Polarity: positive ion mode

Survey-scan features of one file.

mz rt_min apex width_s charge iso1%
634.605 15.24 9.3e1 13 - -
439.385 15.24 6.1e1 11 - -
401.274 15.24 5.9e1 6 - -
824.521 15.24 5.1e1 8 - -
716.533 15.24 5.0e1 6 - -
596.494 15.24 4.4e1 5 - -
149.024 15.24 4.3e1 13 - -
398.362 15.24 3.3e1 5 - -
669.272 15.25 1.0e2 7 1 53
519.451 15.25 9.7e1 6 - -
455.427 15.25 7.3e1 13 - -
256.907 15.25 4.9e1 11 - -
457.337 15.25 3.3e1 7 - -
556.463 15.26 1.2e2 6 - -
493.441 15.26 1.1e2 26 - -
596.591 15.26 7.9e1 5 - -
517.440 15.26 7.0e1 10 - -
779.489 15.26 5.4e1 2 - -
435.359 15.26 4.6e1 4 - -
457.451 15.26 3.8e1 5 - -
336.290 15.26 3.6e1 6 - -
427.390 15.26 3.4e1 4 - -
481.442 15.26 1.2e2 30 - -
598.494 15.26 9.4e1 6 - -
245.879 15.26 6.9e1 26 - -
672.503 15.26 6.5e1 11 - -
474.386 15.26 6.3e1 6 - -
633.590 15.26 5.7e1 10 - -
421.339 15.26 5.5e1 8 - -
453.773 15.26 4.9e1 17 - -
784.449 15.26 4.7e1 4 - -
484.473 15.27 1.3e2 23 - -
497.475 15.27 1.0e2 4 - -
658.486 15.27 8.2e1 4 - -
115.966 15.27 7.6e1 43 - -
589.232 15.27 6.3e1 9 - -
383.208 15.27 5.2e1 11 - -
433.329 15.27 3.8e1 4 - -
604.553 15.28 1.1e2 5 - -
142.991 15.28 6.4e1 57 - -
437.365 15.28 5.6e1 4 - -
663.447 15.28 3.7e1 9 - -
574.511 15.29 1.4e2 3 - -
469.436 15.29 9.5e1 14 - -
648.611 15.29 8.0e1 5 - -
543.446 15.29 6.3e1 6 - -
286.902 15.29 5.7e1 19 - -
500.509 15.29 5.0e1 4 - -
368.307 15.29 3.6e1 3 - -
555.557 15.29 3.4e1 5 - -
778.480 15.30 1.3e2 8 - -
783.438 15.30 8.4e1 7 - -
531.448 15.30 8.1e1 11 - -
467.423 15.30 7.9e1 5 - -
968.546 15.30 6.3e1 8 1 66
609.591 15.30 5.9e1 15 - -
515.417 15.30 5.6e1 6 - -
503.420 15.30 5.6e1 5 - -
527.411 15.30 5.1e1 3 - -
637.625 15.30 4.8e1 6 - -
114.016 15.30 3.6e1 40 - -
429.308 15.30 3.4e1 5 - -
761.462 15.31 1.2e2 8 1 57
592.248 15.31 8.1e1 5 - -
469.444 15.31 7.3e1 4 - -
585.481 15.31 6.8e1 3 - -
485.366 15.31 5.4e1 3 - -
625.633 15.31 4.4e1 7 - -
397.334 15.31 4.3e1 6 - -
458.462 15.31 3.9e1 4 - -
789.485 15.31 3.6e1 7 - -
371.095 15.31 7.0e1 9 - -
690.653 15.31 4.4e1 4 - -
505.438 15.32 9.4e1 9 - -
545.468 15.32 8.5e1 9 - -
525.509 15.32 8.5e1 5 - -
589.537 15.32 6.3e1 9 - -
435.352 15.32 6.2e1 9 - -
527.520 15.32 5.7e1 12 - -
472.474 15.32 5.1e1 13 - -
461.374 15.32 4.8e1 10 - -
686.630 15.32 4.3e1 8 - -
672.631 15.32 3.7e1 4 - -
354.288 15.32 3.6e1 6 - -
140.996 15.33 1.3e2 52 - -
702.510 15.33 9.0e1 17 1 53
632.581 15.33 8.4e1 4 - -
101.508 15.33 6.6e1 44 - -
477.410 15.33 6.4e1 5 - -
500.403 15.33 4.7e1 7 - -
649.631 15.33 4.0e1 5 - -
111.325 15.33 3.8e1 29 - -
270.272 15.33 3.5e1 6 - -
112.518 15.34 1.3e2 49 - -
284.906 15.34 1.1e2 20 - -
589.522 15.34 6.8e1 4 - -
101.010 15.34 5.6e1 37 - -
554.162 15.34 5.1e1 7 - -
494.793 15.34 4.8e1 5 - -
801.440 15.34 4.1e1 4 - -
678.227 15.34 3.3e1 9 - -
470.457 15.35 1.5e2 26 - -
556.455 15.35 1.3e2 8 - -
600.523 15.35 1.0e2 4 - -
462.392 15.35 8.6e1 26 - -
465.392 15.35 7.2e1 6 - -
615.458 15.35 5.4e1 4 - -
449.377 15.35 4.9e1 8 - -
409.342 15.35 4.9e1 15 - -
486.390 15.35 4.4e1 8 - -
631.585 15.35 4.3e1 6 - -
569.446 15.35 4.1e1 5 - -
336.283 15.35 3.8e1 6 - -
558.482 15.36 1.4e2 8 - -
579.543 15.36 9.8e1 12 - -
479.424 15.36 8.3e1 6 - -
581.563 15.36 7.3e1 3 - -
662.632 15.36 6.5e1 3 - -
501.391 15.36 6.1e1 6 - -
674.630 15.36 5.8e1 6 - -
357.253 15.36 5.2e1 7 - -
597.605 15.36 4.1e1 5 - -
744.541 15.36 3.8e1 3 - -
291.250 15.36 3.7e1 3 - -
542.439 15.37 1.3e2 13 - -
592.254 15.37 7.6e1 3 - -
612.515 15.37 7.5e1 3 - -
658.604 15.37 5.6e1 7 - -
411.353 15.37 5.6e1 7 - -
475.392 15.37 5.4e1 6 - -
499.382 15.37 5.3e1 2 - -
156.993 15.37 4.7e1 36 - -
555.548 15.37 4.5e1 5 - -
420.340 15.37 4.2e1 5 - -
514.525 15.37 3.9e1 4 - -
472.367 15.37 3.5e1 5 - -
440.349 15.37 1.3e2 10 - -
575.518 15.37 9.4e1 10 - -
498.384 15.37 9.3e1 12 - -
540.431 15.37 9.1e1 23 - -
644.582 15.37 7.1e1 8 - -
583.583 15.37 5.4e1 3 - -
688.649 15.37 4.4e1 5 - -
657.589 15.37 4.1e1 3 - -
597.493 15.37 4.0e1 7 - -
302.892 15.37 3.5e1 3 - -
241.880 15.37 3.4e1 4 - -
571.458 15.38 9.6e1 6 - -
557.456 15.38 8.3e1 8 - -
554.440 15.38 7.1e1 12 - -
815.464 15.38 7.0e1 5 - -
527.416 15.38 6.6e1 8 - -
569.559 15.38 5.1e1 5 - -
645.598 15.38 4.4e1 10 - -
812.510 15.38 4.2e1 7 - -
407.330 15.38 4.0e1 11 - -
393.319 15.38 3.8e1 5 - -
618.572 15.39 1.1e2 11 1 54
650.621 15.39 7.8e1 8 - -
459.332 15.39 6.8e1 4 - -
488.408 15.39 6.8e1 4 - -
603.542 15.39 6.4e1 7 - -
434.360 15.39 5.6e1 13 - -
380.315 15.39 5.4e1 9 - -
617.555 15.39 5.3e1 7 - -
672.490 15.39 5.3e1 8 - -
473.353 15.39 5.0e1 7 - -
286.907 15.39 5.0e1 6 - -
816.457 15.39 3.5e1 5 - -
600.515 15.40 1.2e2 6 - -
545.462 15.40 9.7e1 5 - -
581.554 15.40 7.7e1 4 - -
474.388 15.40 6.7e1 3 - -
477.403 15.40 6.7e1 20 - -
500.493 15.40 5.2e1 3 - -
794.492 15.40 4.4e1 5 - -
377.309 15.40 3.9e1 7 - -
785.456 15.40 3.8e1 5 - -
114.018 15.40 3.4e1 4 - -
604.555 15.41 1.3e2 5 - -
622.598 15.41 1.2e2 11 - -
424.361 15.41 1.1e2 13 - -
366.308 15.41 7.4e1 6 - -
661.612 15.41 4.9e1 4 - -
573.495 15.42 8.5e1 13 - -
422.360 15.42 7.8e1 28 - -
469.441 15.42 7.6e1 5 - -
585.491 15.42 7.0e1 6 - -
672.624 15.42 6.0e1 5 - -
780.493 15.42 5.7e1 3 1 54
428.414 15.42 4.6e1 13 - -
596.483 15.42 3.8e1 8 - -
718.674 15.42 3.4e1 8 - -
660.618 15.42 8.6e1 16 - -
587.501 15.42 7.9e1 7 - -
100.013 15.42 7.0e1 3 - -
485.374 15.42 6.5e1 8 - -
674.620 15.42 6.5e1 3 - -
619.565 15.42 6.1e1 4 - -
688.639 15.42 5.0e1 5 - -
397.332 15.42 4.7e1 5 - -
415.292 15.42 4.7e1 8 - -
668.579 15.42 3.5e1 2 - -
598.507 15.43 1.0e2 5 - -
596.590 15.43 9.3e1 5 - -
141.959 15.43 6.3e1 8 - -
555.540 15.43 5.0e1 6 - -
460.378 15.43 4.7e1 9 - -
569.568 15.43 4.3e1 2 - -
795.507 15.43 3.8e1 5 - -
339.265 15.43 3.7e1 10 - -
784.456 15.43 3.7e1 6 - -
256.912 15.43 3.4e1 12 - -
612.529 15.44 7.3e1 3 - -
426.394 15.44 5.7e1 16 - -
437.365 15.44 5.6e1 6 - -
513.399 15.44 5.4e1 10 - -
631.569 15.44 5.2e1 3 - -
647.604 15.44 5.0e1 19 - -
243.882 15.45 1.3e2 46 - -
145.956 15.45 8.6e1 32 - -
485.477 15.45 7.3e1 21 - -
568.452 15.45 5.5e1 6 - -
486.393 15.45 5.0e1 5 - -
644.467 15.45 4.2e1 7 - -
378.324 15.45 3.5e1 5 - -
665.656 15.45 3.4e1 5 - -
567.538 15.46 8.6e1 7 - -
642.552 15.46 8.4e1 8 - -
644.573 15.46 7.8e1 6 - -
746.542 15.46 7.7e1 25 - -
440.417 15.46 7.6e1 13 - -
600.434 15.46 7.1e1 4 - -
487.361 15.46 7.0e1 4 - -
815.476 15.46 6.0e1 4 - -
659.505 15.46 5.9e1 6 - -
494.799 15.46 5.6e1 15 - -
463.394 15.46 5.4e1 4 - -
449.364 15.46 5.4e1 4 - -
822.498 15.46 5.4e1 5 - -
441.332 15.46 5.2e1 5 - -
780.510 15.46 5.1e1 3 - -
672.494 15.46 5.0e1 4 - -
457.334 15.46 4.4e1 3 - -
652.540 15.46 3.8e1 5 - -
824.527 15.46 3.7e1 4 - -
432.340 15.46 3.5e1 8 - -
660.465 15.46 3.4e1 8 - -
470.455 15.47 1.5e2 31 - -
141.983 15.47 1.4e2 26 - -
465.401 15.47 9.2e1 4 - -
335.272 15.47 7.8e1 4 - -
503.417 15.47 6.9e1 12 - -
475.386 15.47 6.0e1 4 - -
822.509 15.47 6.0e1 4 - -
555.432 15.47 5.5e1 4 - -
541.434 15.47 5.3e1 5 - -
241.886 15.47 3.9e1 8 - -
467.416 15.48 1.1e2 8 - -
761.462 15.48 7.0e1 6 - -
446.343 15.48 5.2e1 4 - -
561.496 15.48 1.2e2 4 - -
223.986 15.48 1.1e2 38 - -
630.567 15.48 9.7e1 8 - -
571.459 15.48 8.5e1 4 - -
491.425 15.48 8.5e1 22 - -
610.606 15.48 8.1e1 6 - -
662.626 15.48 7.7e1 7 - -
626.547 15.48 6.9e1 4 - -
443.328 15.48 5.8e1 6 - -
515.407 15.48 5.8e1 8 - -
435.351 15.48 5.7e1 4 - -
461.369 15.48 5.2e1 5 - -
472.370 15.48 4.9e1 7 - -
444.337 15.48 4.6e1 9 - -
783.441 15.48 4.5e1 4 - -
716.523 15.48 4.2e1 7 - -
511.489 15.49 1.4e2 21 - -
271.272 15.49 1.0e2 7 - -
380.321 15.49 6.7e1 12 - -
165.993 15.49 5.5e1 5 - -
149.025 15.49 4.6e1 14 - -
597.475 15.49 3.8e1 3 - -
302.896 15.49 3.8e1 8 - -
632.586 15.50 1.1e2 9 - -
483.457 15.50 1.1e2 10 - -
479.420 15.50 1.1e2 17 - -
571.469 15.50 9.7e1 7 - -
469.436 15.50 8.2e1 8 - -
485.369 15.50 7.0e1 3 - -
678.228 15.50 3.9e1 9 - -
544.469 15.51 1.4e2 20 - -
186.982 15.51 1.3e2 3 - -
596.578 15.51 1.2e2 8 - -
456.439 15.51 9.2e1 44 - -
545.470 15.51 8.7e1 9 - -
453.404 15.51 7.3e1 17 - -
778.485 15.51 7.1e1 6 - -
554.427 15.51 7.0e1 5 - -
635.603 15.51 6.5e1 24 - -
459.344 15.51 5.5e1 3 - -
587.513 15.52 8.8e1 6 - -
640.560 15.52 7.8e1 10 - -
517.437 15.52 7.4e1 7 - -
449.373 15.52 6.7e1 5 - -
657.541 15.52 6.6e1 5 - -
649.626 15.52 4.8e1 3 - -
644.475 15.52 4.5e1 5 - -
486.383 15.52 4.3e1 6 - -
760.549 15.52 3.7e1 7 - -
182.965 15.53 1.4e2 8 - -
554.545 15.53 1.3e2 11 - -
595.574 15.53 6.7e1 8 - -
489.403 15.53 5.8e1 5 - -
703.515 15.53 5.4e1 7 - -
499.384 15.53 5.4e1 8 - -
688.649 15.53 4.9e1 5 - -
530.453 15.53 1.4e2 20 - -
284.907 15.53 1.1e2 31 - -
451.388 15.53 6.6e1 12 - -
541.422 15.53 5.5e1 6 - -
486.487 15.53 4.8e1 12 - -
533.350 15.53 4.4e1 7 - -
489.320 15.53 4.3e1 4 - -
529.418 15.54 9.3e1 10 - -
646.603 15.54 9.2e1 15 1 58
366.315 15.54 6.9e1 3 - -
460.372 15.54 6.5e1 12 - -
554.446 15.54 6.3e1 4 - -
357.249 15.54 6.3e1 6 - -
475.392 15.54 5.8e1 5 - -
165.990 15.54 5.2e1 3 - -
747.546 15.54 4.5e1 8 - -
597.607 15.54 4.1e1 5 - -
680.682 15.54 3.6e1 4 - -
688.509 15.54 3.5e1 5 - -
434.354 15.55 4.5e1 5 - -
172.987 15.55 3.9e1 5 - -
353.277 15.55 3.5e1 4 - -
395.334 15.55 3.3e1 5 - -
511.492 15.56 1.3e2 5 - -
607.575 15.56 9.0e1 35 - -
670.579 15.56 6.4e1 6 - -
629.547 15.56 6.0e1 5 - -
425.373 15.56 5.6e1 5 - -
663.634 15.56 4.6e1 5 - -
141.956 15.56 4.2e1 3 - -
384.341 15.56 4.1e1 2 - -
577.532 15.57 1.3e2 16 - -
571.453 15.57 9.0e1 7 - -
626.533 15.57 7.3e1 7 - -
435.354 15.57 7.1e1 5 - -
652.636 15.57 6.6e1 7 - -
421.341 15.57 6.3e1 13 - -
629.556 15.57 6.0e1 8 - -
494.791 15.57 4.6e1 5 - -
414.390 15.57 4.2e1 4 - -
515.515 15.57 3.8e1 3 - -
244.884 15.57 3.3e1 6 - -
586.503 15.58 1.5e2 4 - -
622.595 15.58 1.3e2 5 - -
648.622 15.58 9.3e1 5 - -
601.519 15.58 7.7e1 7 - -
514.422 15.58 6.4e1 6 - -
472.474 15.58 5.5e1 4 - -
704.678 15.58 4.5e1 12 - -
620.587 15.59 1.3e2 22 1 49
182.963 15.59 1.3e2 20 - -
436.373 15.59 8.4e1 18 - -
448.366 15.59 8.0e1 8 - -
684.599 15.59 6.1e1 9 - -
471.351 15.59 4.1e1 8 - -
665.413 15.59 3.4e1 5 - -
610.597 15.59 1.0e2 12 - -
624.615 15.59 9.8e1 3 - -
335.272 15.59 9.0e1 14 - -
662.633 15.59 8.2e1 4 - -
408.352 15.59 6.4e1 10 - -
540.425 15.59 6.3e1 9 - -
442.423 15.59 6.1e1 18 - -
485.477 15.59 6.0e1 3 - -
397.336 15.59 5.4e1 9 - -
426.393 15.59 5.1e1 4 - -
402.284 15.59 3.7e1 3 - -
502.419 15.60 9.0e1 7 - -
488.406 15.60 7.8e1 6 - -
533.337 15.60 4.0e1 8 - -
815.474 15.60 3.8e1 4 - -
598.499 15.61 1.2e2 4 - -
547.485 15.61 1.2e2 36 - -
628.529 15.61 1.1e2 5 - -
401.275 15.61 9.3e1 10 - -
676.641 15.61 7.0e1 17 - -
664.644 15.61 6.9e1 3 - -
141.959 15.61 5.5e1 4 - -
600.421 15.61 5.1e1 3 - -
458.454 15.61 4.8e1 18 - -
273.165 15.61 4.7e1 26 - -
682.604 15.61 4.7e1 6 - -
619.427 15.61 4.6e1 5 - -
